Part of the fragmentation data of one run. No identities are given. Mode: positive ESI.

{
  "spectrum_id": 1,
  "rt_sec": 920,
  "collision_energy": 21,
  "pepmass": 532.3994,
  "mzs": [142.123, 183.167, 410.477, 164.040, 293.997, 306.254, 82.029, 140.090],
  "intensities": [1000, 325, 296, 288, 285, 274, 269, 259]
}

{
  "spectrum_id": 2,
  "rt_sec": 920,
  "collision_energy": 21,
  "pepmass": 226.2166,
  "mzs": [226.217, 100.112, 154.159, 126.128, 86.096, 184.170, 103.131, 82.065, 102.128, 224.089, 52.977],
  "intensities": [1000, 72, 68, 62, 49, 38, 35, 29, 27, 25, 20]
}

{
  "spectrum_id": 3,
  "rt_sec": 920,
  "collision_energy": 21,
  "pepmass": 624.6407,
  "mzs": [88.112, 513.256, 166.900, 569.317, 418.408, 235.218, 72.921, 154.088, 517.027, 103.115, 106.889],
  "intensities": [1000, 524, 309, 276, 248, 217, 201, 201, 197, 192, 185]
}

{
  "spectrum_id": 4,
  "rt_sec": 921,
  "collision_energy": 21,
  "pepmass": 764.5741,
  "mzs": [102.128, 764.574, 663.453],
  "intensities": [1000, 354, 12]
}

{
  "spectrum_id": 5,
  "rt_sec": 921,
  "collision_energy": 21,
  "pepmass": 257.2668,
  "mzs": [257.267, 195.013, 158.821, 230.854, 95.979, 139.083, 249.300, 220.996, 196.005],
  "intensities": [1000, 29, 10, 9, 8, 8, 8, 8, 8]
}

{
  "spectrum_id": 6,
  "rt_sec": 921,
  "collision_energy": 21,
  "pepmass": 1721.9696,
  "mzs": [355.070, 299.061, 281.051, 429.089, 357.067, 239.095, 430.091, 359.029, 341.017, 824.508, 1091.571, 1174.148, 1108.414, 312.826, 1611.725, 275.488, 884.652, 429.649, 795.632, 251.860, 324.373],
  "intensities": [1000, 565, 534, 373, 276, 249, 207, 184, 178, 169, 159, 156, 155, 154, 149, 147, 145, 141, 137, 130, 125]
}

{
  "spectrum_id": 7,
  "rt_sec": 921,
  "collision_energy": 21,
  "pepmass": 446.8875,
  "mzs": [174.938, 139.120, 335.399, 197.187, 63.959, 52.944, 199.043, 181.201, 398.132, 377.103],
  "intensities": [1000, 375, 358, 355, 354, 348, 340, 337, 336, 329]
}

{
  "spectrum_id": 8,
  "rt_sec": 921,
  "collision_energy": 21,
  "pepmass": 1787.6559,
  "mzs": [276.828, 328.831, 269.194, 196.815],
  "intensities": [1000, 899, 845, 771]
}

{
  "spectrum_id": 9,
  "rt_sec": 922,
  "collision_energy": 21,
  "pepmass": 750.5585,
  "mzs": [88.112, 750.558, 607.388, 663.455, 551.326],
  "intensities": [1000, 592, 14, 12, 11]
}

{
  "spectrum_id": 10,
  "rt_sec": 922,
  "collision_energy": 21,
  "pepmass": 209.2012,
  "mzs": [209.201, 149.023, 167.034],
  "intensities": [1000, 41, 6]
}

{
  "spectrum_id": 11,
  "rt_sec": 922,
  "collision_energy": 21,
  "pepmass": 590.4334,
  "mzs": [102.128, 590.428, 300.093, 343.845, 101.126],
  "intensities": [1000, 322, 172, 142, 141]
}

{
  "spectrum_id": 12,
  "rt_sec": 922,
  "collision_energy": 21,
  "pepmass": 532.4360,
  "mzs": [142.123, 202.090, 430.415, 238.006, 319.863, 276.256, 303.950, 89.090, 212.782, 464.680, 344.182],
  "intensities": [1000, 427, 297, 257, 241, 232, 230, 229, 225, 221, 216]
}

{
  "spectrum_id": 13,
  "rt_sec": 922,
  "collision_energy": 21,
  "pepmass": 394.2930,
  "mzs": [209.117, 149.024, 150.027, 71.086, 174.023, 57.070],
  "intensities": [1000, 828, 550, 498, 481, 479]
}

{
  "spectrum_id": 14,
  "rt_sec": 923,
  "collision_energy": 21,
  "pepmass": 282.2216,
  "mzs": [282.222, 84.005, 159.144, 190.133, 122.872, 113.897, 197.227],
  "intensities": [1000, 52, 51, 47, 46, 45, 41]
}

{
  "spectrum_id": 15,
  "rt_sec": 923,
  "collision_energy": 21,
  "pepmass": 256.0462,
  "mzs": [256.046, 194.010, 125.107, 88.076],
  "intensities": [1000, 677, 83, 74]
}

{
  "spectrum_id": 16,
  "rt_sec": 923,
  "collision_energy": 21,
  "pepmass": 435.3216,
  "mzs": [209.117, 55.345, 128.259, 106.185, 125.352, 176.561, 82.805, 149.023, 147.758, 83.966, 57.512, 143.791, 58.820],
  "intensities": [1000, 889, 875, 854, 842, 823, 802, 800, 772, 754, 705, 701, 676]
}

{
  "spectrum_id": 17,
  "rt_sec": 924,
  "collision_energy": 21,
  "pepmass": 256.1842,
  "mzs": [256.184, 194.009, 88.076, 125.107],
  "intensities": [1000, 43, 8, 7]
}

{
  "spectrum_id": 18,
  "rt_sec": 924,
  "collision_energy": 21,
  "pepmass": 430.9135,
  "mzs": [158.964, 430.916, 60.081, 64.977, 98.984, 96.985, 87.056, 377.689, 83.023],
  "intensities": [1000, 168, 124, 105, 42, 40, 40, 36, 33]
}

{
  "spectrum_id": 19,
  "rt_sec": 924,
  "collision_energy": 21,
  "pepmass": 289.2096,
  "mzs": [88.112, 246.130, 71.080, 50.051, 217.048, 74.978, 59.949],
  "intensities": [1000, 154, 145, 142, 132, 132, 127]
}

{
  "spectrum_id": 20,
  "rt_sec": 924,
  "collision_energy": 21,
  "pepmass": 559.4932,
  "mzs": [517.447, 475.399, 103.887, 170.901, 64.977],
  "intensities": [1000, 749, 509, 493, 479]
}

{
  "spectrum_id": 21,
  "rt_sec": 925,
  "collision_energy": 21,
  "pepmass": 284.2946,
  "mzs": [284.295, 284.056],
  "intensities": [1000, 11]
}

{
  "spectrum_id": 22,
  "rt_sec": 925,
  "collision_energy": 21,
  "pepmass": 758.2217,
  "mzs": [758.222, 299.061, 359.029, 281.052, 429.088, 415.037, 355.071, 341.018, 503.108, 149.045, 239.096, 221.085, 225.043, 184.073, 703.969, 113.947, 390.361],
  "intensities": [1000, 251, 133, 117, 109, 101, 95, 88, 82, 74, 71, 61, 52, 40, 30, 30, 28]
}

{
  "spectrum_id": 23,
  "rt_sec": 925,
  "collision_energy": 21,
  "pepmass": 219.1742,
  "mzs": [219.174, 67.901, 132.108, 198.181, 56.075, 76.007, 126.966],
  "intensities": [1000, 26, 22, 21, 21, 20, 19]
}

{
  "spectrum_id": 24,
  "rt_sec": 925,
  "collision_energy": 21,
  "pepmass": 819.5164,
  "mzs": [156.174, 815.570, 94.045, 151.913],
  "intensities": [1000, 569, 492, 438]
}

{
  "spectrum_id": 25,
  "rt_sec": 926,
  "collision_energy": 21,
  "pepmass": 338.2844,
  "mzs": [338.286, 256.263, 321.315, 303.306],
  "intensities": [1000, 844, 148, 86]
}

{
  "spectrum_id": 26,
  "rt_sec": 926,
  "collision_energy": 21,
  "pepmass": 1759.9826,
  "mzs": [355.070, 429.088, 281.051, 357.068, 356.070, 1484.589, 299.062, 1629.296, 696.273, 650.563, 453.051],
  "intensities": [1000, 535, 500, 449, 435, 364, 337, 302, 258, 257, 243]
}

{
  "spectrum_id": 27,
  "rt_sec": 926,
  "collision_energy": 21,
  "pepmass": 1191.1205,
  "mzs": [890.824, 918.860, 889.820, 804.896, 661.315, 177.912, 325.760, 541.227, 492.467, 480.528, 133.875, 300.143, 456.942],
  "intensities": [1000, 312, 295, 167, 153, 145, 145, 139, 137, 130, 128, 127, 119]
}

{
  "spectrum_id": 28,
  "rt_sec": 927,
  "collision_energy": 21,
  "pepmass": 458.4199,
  "mzs": [399.826, 89.051, 97.034, 238.299, 128.112],
  "intensities": [1000, 947, 941, 892, 824]
}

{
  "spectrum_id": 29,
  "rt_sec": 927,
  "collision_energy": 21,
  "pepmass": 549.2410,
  "mzs": [396.681, 140.468, 139.334, 110.571, 462.140, 325.283, 84.138],
  "intensities": [1000, 951, 916, 850, 835, 819, 783]
}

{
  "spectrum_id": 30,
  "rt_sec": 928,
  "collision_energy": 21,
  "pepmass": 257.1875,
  "mzs": [257.188, 195.012, 124.051, 125.107],
  "intensities": [1000, 27, 10, 10]
}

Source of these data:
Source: Homo sapiens; human cytomegalovirus
Mass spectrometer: Thermo Orbitrap Exploris 240
Study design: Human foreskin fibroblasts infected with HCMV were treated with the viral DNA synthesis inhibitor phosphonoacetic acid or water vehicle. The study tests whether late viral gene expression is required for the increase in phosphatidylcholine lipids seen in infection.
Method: positive mode, reversed phase C18
Material: cultured primary fibroblast cells
Time: 72 hours post infection
Strain: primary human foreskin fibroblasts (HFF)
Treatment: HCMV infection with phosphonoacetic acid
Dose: 100 ug/mL
Data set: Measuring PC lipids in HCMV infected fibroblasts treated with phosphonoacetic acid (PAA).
